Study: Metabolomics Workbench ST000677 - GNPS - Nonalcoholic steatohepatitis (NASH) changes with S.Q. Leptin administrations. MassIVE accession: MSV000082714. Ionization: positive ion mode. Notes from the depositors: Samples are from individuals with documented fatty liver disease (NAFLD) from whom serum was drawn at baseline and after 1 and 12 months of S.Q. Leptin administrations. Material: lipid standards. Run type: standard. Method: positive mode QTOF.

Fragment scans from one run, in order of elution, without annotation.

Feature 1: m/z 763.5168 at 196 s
++++ [> 70 %]:
763.5126
++ [10–30 %]:
727.5364, 635.4959
+ [≤ 10 %]:
761.0693, 703.1991, 690.4626, 653.5197, 653.4956, 616.4100, 475.2870, 419.2211, 415.2596, 401.2629, 383.2767, 383.2480, 353.2387, 309.2085

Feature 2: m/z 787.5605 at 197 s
++++ [> 70 %]:
787.5580
+++ [30–70 %]:
443.2652
++ [10–30 %]:
727.5364, 309.2087
+ [≤ 10 %]:
695.5028, 653.4993, 635.4903, 401.2556, 383.2456

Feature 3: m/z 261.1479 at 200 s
++++ [> 70 %]:
98.9756
+++ [30–70 %]:
160.0375, 139.9985
++ [10–30 %]:
201.0614, 200.0556, 159.0322, 158.9944, 141.0031, 99.9772
+ [≤ 10 %]:
159.9939, 159.9707, 159.0429

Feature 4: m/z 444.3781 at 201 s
++++ [> 70 %]:
444.3749
+++ [30–70 %]:
59.0622
++ [10–30 %]:
310.2197
+ [≤ 10 %]:
427.3862, 384.0045, 342.0873, 329.2927, 310.2042, 309.2143, 302.1614, 301.1472, 217.9627, 195.0960, 185.1133, 166.0854, 139.1106

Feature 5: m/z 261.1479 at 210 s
++++ [> 70 %]:
98.9759
+++ [30–70 %]:
261.1494, 159.0022, 140.0006
++ [10–30 %]:
201.0578, 160.0363, 159.9986, 159.0315, 140.9997, 99.9780
+ [≤ 10 %]:
220.0845, 220.0539, 220.0228, 201.0677, 201.0235, 160.0090, 150.0683, 142.0865, 140.9578, 96.9582, 71.9596, 54.9873

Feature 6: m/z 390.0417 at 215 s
++++ [> 70 %]:
349.0566, 149.0222
+++ [30–70 %]:
329.9273
++ [10–30 %]:
373.3234, 373.3037, 373.1898, 355.2917, 355.0896, 355.0696, 349.0819, 149.0449, 88.1151
+ [≤ 10 %]:
355.2750, 348.9817, 167.0345, 129.0553, 111.0890

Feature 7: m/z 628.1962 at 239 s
++++ [> 70 %]:
628.1923, 371.1005, 355.0694
++ [10–30 %]:
445.1194, 429.0881, 341.0175, 281.0507, 266.9984, 223.0629
+ [≤ 10 %]:
611.1682, 593.1552, 389.1110, 297.0819, 241.0731, 207.0308

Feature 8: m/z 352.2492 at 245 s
++++ [> 70 %]:
74.0977
+++ [30–70 %]:
352.2471
+ [≤ 10 %]:
335.1892, 317.2047, 279.0920, 204.9350, 88.1116

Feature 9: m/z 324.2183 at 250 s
++++ [> 70 %]:
324.2165
+++ [30–70 %]:
279.1577, 149.0216
++ [10–30 %]:
205.0839
+ [≤ 10 %]:
307.1747, 289.1783, 251.0419, 170.1559, 113.0588, 88.1152, 86.0959, 57.0732

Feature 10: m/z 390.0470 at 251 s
++++ [> 70 %]:
355.3159, 349.0604
+++ [30–70 %]:
373.3246, 373.2582, 355.2899, 149.0210
++ [10–30 %]:
373.3468, 373.1750, 277.1378, 267.0100, 169.0897, 150.0395, 128.9540
+ [≤ 10 %]:
372.3153, 355.2574, 348.9991, 147.0575, 121.0989, 111.0947, 88.1128, 69.0714

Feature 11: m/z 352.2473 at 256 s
++++ [> 70 %]:
74.0977
+++ [30–70 %]:
352.2483
+ [≤ 10 %]:
291.8802, 279.0917, 270.2763, 247.8981, 88.1106

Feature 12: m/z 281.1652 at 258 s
++++ [> 70 %]:
151.0284, 150.0255
+++ [30–70 %]:
149.0231
++ [10–30 %]:
281.1652, 207.0920
+ [≤ 10 %]:
206.0895, 205.0902, 123.0359, 122.0325, 100.9724, 93.0339, 57.0721

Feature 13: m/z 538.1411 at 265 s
++++ [> 70 %]:
281.0508, 223.0629
+++ [30–70 %]:
538.1459, 521.1166, 207.0313
++ [10–30 %]:
503.1073, 299.0607, 297.0800
+ [≤ 10 %]:
225.0418, 209.0092

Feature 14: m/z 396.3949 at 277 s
++++ [> 70 %]:
396.3926, 59.0625
+ [≤ 10 %]:
338.3400, 321.3148, 295.1953, 118.1199, 118.0868

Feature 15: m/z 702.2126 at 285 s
++++ [> 70 %]:
702.2146
+++ [30–70 %]:
445.1183, 429.0863, 371.1008, 355.0698
++ [10–30 %]:
667.1772, 341.0190, 281.0512, 223.0637
+ [≤ 10 %]:
685.1871, 651.1475, 519.1364, 503.1092, 463.1329, 415.0389, 315.0934, 297.0814, 267.0000, 207.0319, 149.0442

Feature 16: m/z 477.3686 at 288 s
++++ [> 70 %]:
477.3696
+++ [30–70 %]:
59.0625
+ [≤ 10 %]:
460.3709, 460.2752, 458.9669, 416.9221, 393.0028, 391.2853, 362.9472, 357.1531, 301.1451, 229.1377, 168.9967, 149.0255, 128.9496, 88.1117, 87.0586

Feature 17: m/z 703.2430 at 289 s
++++ [> 70 %]:
446.1199, 430.0887, 372.1012, 371.1002, 356.0706, 355.0696
+++ [30–70 %]:
668.1748, 445.1188, 429.0872, 342.0187, 341.0163
++ [10–30 %]:
298.0830, 297.0811, 282.0506, 281.0502, 267.9991, 266.9990, 224.0648, 223.0624
+ [≤ 10 %]:
686.1830, 652.1421, 520.1368

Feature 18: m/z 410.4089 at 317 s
++++ [> 70 %]:
410.4090, 393.2910
+++ [30–70 %]:
150.0263, 149.0225, 59.0628
++ [10–30 %]:
151.0285, 132.1384
+ [≤ 10 %]:
352.3581, 281.1665, 280.1622, 263.1484, 169.0394, 168.0360, 167.0336, 88.1158, 72.0910, 71.0877, 57.0717

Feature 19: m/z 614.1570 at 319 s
++++ [> 70 %]:
614.1585
+++ [30–70 %]:
597.1348, 357.0679, 299.0784, 283.0481, 281.0511
++ [10–30 %]:
356.0728, 355.0701, 298.0838, 297.0811, 282.0510, 223.0637
+ [≤ 10 %]:
375.0795, 373.0977, 336.1282, 335.1239, 301.0575, 267.0045, 225.0612, 224.0641, 209.0279, 207.0309

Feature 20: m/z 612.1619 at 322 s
++++ [> 70 %]:
612.1635, 355.0692, 281.0501
+++ [30–70 %]:
297.0819
++ [10–30 %]:
595.1348, 223.0629, 207.0311
+ [≤ 10 %]:
373.0801, 371.1013, 299.0606, 266.9981, 265.0204

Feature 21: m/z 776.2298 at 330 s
++++ [> 70 %]:
776.2328
+++ [30–70 %]:
371.1013, 355.0701
++ [10–30 %]:
741.1964, 503.1080, 445.1190, 429.0883, 341.0165, 281.0507
+ [≤ 10 %]:
519.1404, 415.0386, 389.1118, 297.0820, 266.9984, 223.0632, 221.0838, 207.0314, 147.0655

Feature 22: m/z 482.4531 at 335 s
++++ [> 70 %]:
464.4439, 264.2707
++ [10–30 %]:
282.2793, 252.2708
+ [≤ 10 %]:
465.4501, 465.3852, 464.4884, 447.4114, 446.4567, 446.4378, 446.4165, 441.3023, 441.2880, 434.4354, 88.1130

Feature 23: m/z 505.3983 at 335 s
++++ [> 70 %]:
59.0626
+++ [30–70 %]:
149.0233
++ [10–30 %]:
445.1216
+ [≤ 10 %]:
167.0312

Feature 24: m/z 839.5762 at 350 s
++++ [> 70 %]:
579.5321
++ [10–30 %]:
839.5750, 822.5488
+ [≤ 10 %]:
449.3578

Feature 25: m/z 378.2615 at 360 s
++++ [> 70 %]:
378.2648, 100.1121
+ [≤ 10 %]:
361.2201, 343.2071, 297.0049, 279.0959, 261.0377, 257.9691, 256.9627, 255.9874, 218.0572, 149.0207, 83.0863

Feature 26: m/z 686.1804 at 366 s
++++ [> 70 %]:
686.1826
+++ [30–70 %]:
371.1006, 355.0691
++ [10–30 %]:
391.2842, 281.0502
+ [≤ 10 %]:
669.1523, 447.0981, 429.0871, 373.0791, 341.0170, 297.0819, 279.1565, 266.9981, 223.0629, 207.0333, 149.0222

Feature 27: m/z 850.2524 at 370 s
++++ [> 70 %]:
850.2501
+++ [30–70 %]:
355.0694
++ [10–30 %]:
815.2115, 445.1187, 429.0878, 371.1004
+ [≤ 10 %]:
799.1802, 593.1570, 577.1253, 519.1370, 503.1028, 463.1303, 415.0352, 389.1110, 341.0169, 297.0813, 281.0500, 266.9984, 223.0624, 221.0825, 207.0308

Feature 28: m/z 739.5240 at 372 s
++++ [> 70 %]:
680.4931
+++ [30–70 %]:
556.5033
+ [≤ 10 %]:
59.0630

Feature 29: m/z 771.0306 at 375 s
++++ [> 70 %]:
771.0267
++ [10–30 %]:
727.5292, 727.5056, 592.3815, 579.5441
+ [≤ 10 %]:
741.5784, 741.0519, 740.5672, 740.5435, 739.5632, 737.4389, 728.0005, 682.4999, 592.8802, 581.5573, 581.5308, 580.5355, 579.5228, 554.2233, 554.2031, 192.0188, 184.0723

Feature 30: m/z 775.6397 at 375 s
++++ [> 70 %]:
717.5876
++ [10–30 %]:
775.6429, 184.0730

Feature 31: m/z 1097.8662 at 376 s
++++ [> 70 %]:
739.5688
+++ [30–70 %]:
1097.8573
++ [10–30 %]:
680.4948
+ [≤ 10 %]:
740.5756, 556.5016

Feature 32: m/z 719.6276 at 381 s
++++ [> 70 %]:
184.0734
+++ [30–70 %]:
185.0765
++ [10–30 %]:
186.0779
+ [≤ 10 %]:
717.3037, 701.5824, 125.0001

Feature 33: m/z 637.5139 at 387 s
++++ [> 70 %]:
637.5132
++ [10–30 %]:
59.0626
+ [≤ 10 %]:
620.5095, 620.4851, 620.4279, 619.4650, 491.3762, 491.3351, 463.3008, 413.2638, 379.2422, 358.1250, 341.0942, 301.1362

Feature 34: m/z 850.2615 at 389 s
++++ [> 70 %]:
850.2517
++ [10–30 %]:
815.2103, 445.1234, 371.1004, 355.0710
+ [≤ 10 %]:
819.0449, 799.1615, 790.5259, 790.4938, 739.6003, 681.5044, 577.1079, 519.1356, 503.1089, 429.0903, 415.0319, 341.0175, 297.0800, 281.0486, 267.0043, 223.0675, 207.0309

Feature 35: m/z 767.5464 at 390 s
++++ [> 70 %]:
767.5468, 582.5417
+++ [30–70 %]:
580.5384
++ [10–30 %]:
581.5375
+ [≤ 10 %]:
579.5352

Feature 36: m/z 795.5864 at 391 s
++++ [> 70 %]:
579.5325
++ [10–30 %]:
795.5832, 778.5508

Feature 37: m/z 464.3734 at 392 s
++++ [> 70 %]:
464.3719
+++ [30–70 %]:
74.0975
+ [≤ 10 %]:
447.4004, 447.3608, 447.3364, 447.1126, 446.3684, 431.0826, 429.3673, 429.0892, 417.3263, 391.2753, 354.3712, 343.0215, 343.0081, 342.0143, 341.0216, 223.0594, 207.0334

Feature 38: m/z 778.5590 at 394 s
++++ [> 70 %]:
579.5344
+++ [30–70 %]:
778.5582
++ [10–30 %]:
593.5419
+ [≤ 10 %]:
761.6409, 743.6195, 373.1028, 355.0681

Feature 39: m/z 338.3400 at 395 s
++++ [> 70 %]:
59.0623
+++ [30–70 %]:
338.3390
++ [10–30 %]:
60.0822, 60.0655
+ [≤ 10 %]:
321.3168, 321.2090, 303.3057, 280.1206, 280.0960, 279.1623, 149.0217, 125.0999, 111.1179, 88.1100

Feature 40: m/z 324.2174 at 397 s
++++ [> 70 %]:
324.2211
+++ [30–70 %]:
279.1605, 149.0232
++ [10–30 %]:
205.0820
+ [≤ 10 %]:
307.2595, 307.1828, 306.1447, 289.1597, 88.1104, 86.0994

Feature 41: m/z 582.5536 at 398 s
++++ [> 70 %]:
582.5496
+++ [30–70 %]:
519.4517, 304.1563, 302.1411
++ [10–30 %]:
565.5146, 547.4793, 301.1497, 301.1338, 59.0663
+ [≤ 10 %]:
59.0609

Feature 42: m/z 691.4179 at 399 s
++++ [> 70 %]:
413.2654
++ [10–30 %]:
691.4185, 301.1398

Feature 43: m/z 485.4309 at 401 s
++++ [> 70 %]:
485.4341
++ [10–30 %]:
59.0633
+ [≤ 10 %]:
468.3242, 407.2627, 383.1163, 256.2567, 173.0366

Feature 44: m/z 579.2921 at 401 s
++++ [> 70 %]:
301.1407
++ [10–30 %]:
579.2920

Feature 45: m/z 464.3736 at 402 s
++++ [> 70 %]:
464.3731
+++ [30–70 %]:
74.0974
+ [≤ 10 %]:
447.3785, 447.3370, 447.1259, 447.1032, 431.1036, 429.3567, 429.0954, 417.3159, 354.3663, 343.0134, 342.0194, 341.0135, 326.9730, 223.0660, 207.0285, 177.0741, 165.0395, 88.1133

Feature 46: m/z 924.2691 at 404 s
++++ [> 70 %]:
924.2690
++ [10–30 %]:
889.2332, 445.1191, 429.0887, 371.1011, 355.0700
+ [≤ 10 %]:
921.3161, 873.2017, 667.1762, 651.1437, 593.1531, 577.1267, 519.1389, 503.1072, 415.0360, 341.0175, 297.0816, 281.0510, 266.9987, 223.0632, 221.0837

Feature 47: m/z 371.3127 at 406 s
++++ [> 70 %]:
268.9764
+++ [30–70 %]:
166.9522
++ [10–30 %]:
371.3171, 129.0540, 59.0631
+ [≤ 10 %]:
355.2135, 355.0680, 354.3745, 302.9846, 269.9818, 268.2601, 266.9974, 266.9842, 266.9730, 259.1917, 241.1787, 164.9524, 147.0662, 128.9521, 111.0430, 101.0633, 88.1115

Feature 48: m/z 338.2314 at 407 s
++++ [> 70 %]:
338.2264, 59.0622
++ [10–30 %]:
321.3190, 149.0219, 60.0835, 60.0644
+ [≤ 10 %]:
303.3011, 205.0797, 88.1106, 81.0699, 60.0698

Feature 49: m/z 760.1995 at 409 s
++++ [> 70 %]:
760.2000
+++ [30–70 %]:
371.1010, 355.0692
+ [≤ 10 %]:
757.7632, 579.5259, 503.1055, 447.1051, 445.1325, 445.1139, 429.0908, 373.0919, 341.0190, 297.0822, 281.0499, 266.9976, 223.0614, 207.0335

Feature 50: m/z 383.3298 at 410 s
++++ [> 70 %]:
383.3308, 301.1415
+ [≤ 10 %]:
365.3075

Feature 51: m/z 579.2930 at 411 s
++++ [> 70 %]:
301.1409
++ [10–30 %]:
579.2936

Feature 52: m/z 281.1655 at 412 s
++++ [> 70 %]:
151.0275, 150.0258
+++ [30–70 %]:
149.0225
++ [10–30 %]:
281.1656, 207.0904
+ [≤ 10 %]:
206.0886, 205.0861, 123.0332, 122.0314, 121.0282

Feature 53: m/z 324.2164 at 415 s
++++ [> 70 %]:
324.2138
+++ [30–70 %]:
279.1591, 149.0230
++ [10–30 %]:
205.0829
+ [≤ 10 %]:
307.2436, 306.2560, 289.1719, 279.0839, 240.1105, 88.1108, 86.0972

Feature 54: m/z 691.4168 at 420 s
++++ [> 70 %]:
413.2647
+++ [30–70 %]:
691.4161, 301.1398

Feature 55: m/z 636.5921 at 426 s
++++ [> 70 %]:
636.5907
++ [10–30 %]:
283.2661
+ [≤ 10 %]:
619.4400, 601.5931, 576.5364, 537.5303, 535.5193, 341.0926, 309.2746, 281.2450, 88.1118

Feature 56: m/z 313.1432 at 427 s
++++ [> 70 %]:
149.0218, 91.0546
+++ [30–70 %]:
313.1431, 205.0876
+ [≤ 10 %]:
239.0788, 121.1012, 121.0302, 95.0816, 65.0390

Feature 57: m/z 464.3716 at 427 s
++++ [> 70 %]:
464.3728, 74.0976
+ [≤ 10 %]:
447.1192, 447.1060, 447.0791, 431.0799, 429.0910, 357.0641, 343.0010, 149.0431, 149.0276, 147.0656

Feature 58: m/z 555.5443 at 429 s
++++ [> 70 %]:
537.5326
+++ [30–70 %]:
265.2711
++ [10–30 %]:
555.5395, 266.2751, 264.2686
+ [≤ 10 %]:
536.5350, 535.5213, 519.5250, 284.2856, 283.2815, 282.2801, 267.2789, 254.2753, 253.2693

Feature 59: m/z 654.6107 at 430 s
++++ [> 70 %]:
535.5249, 534.5291
+++ [30–70 %]:
553.5343, 552.5305, 264.2675, 102.1289
++ [10–30 %]:
265.2715, 103.0883
+ [≤ 10 %]:
637.3164, 536.5502, 517.5150, 516.5043, 505.5255, 283.2875, 283.2713, 282.2822, 252.2725, 103.1310

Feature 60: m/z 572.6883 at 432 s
++++ [> 70 %]:
355.2853
+++ [30–70 %]:
439.3804, 411.3505, 383.3255, 383.3041
++ [10–30 %]:
327.2582, 99.0819
+ [≤ 10 %]:
295.2192, 252.9865, 183.1673

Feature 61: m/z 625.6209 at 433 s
++++ [> 70 %]:
625.6242
+++ [30–70 %]:
534.5231
++ [10–30 %]:
552.5396, 264.2669, 74.0981
+ [≤ 10 %]:
516.5064, 298.2729, 282.2852, 270.2860, 252.2664

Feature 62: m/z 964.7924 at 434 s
++++ [> 70 %]:
574.5165
+++ [30–70 %]:
964.7926
++ [10–30 %]:
413.2639

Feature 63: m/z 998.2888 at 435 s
++++ [> 70 %]:
998.2881
++ [10–30 %]:
963.2458, 445.1191, 429.0880, 371.1014, 355.0690
+ [≤ 10 %]:
947.2150, 741.1901, 725.1608, 519.1392, 503.1043, 415.0372, 341.0175, 297.0809, 281.0511, 266.9990, 223.0633, 221.0831
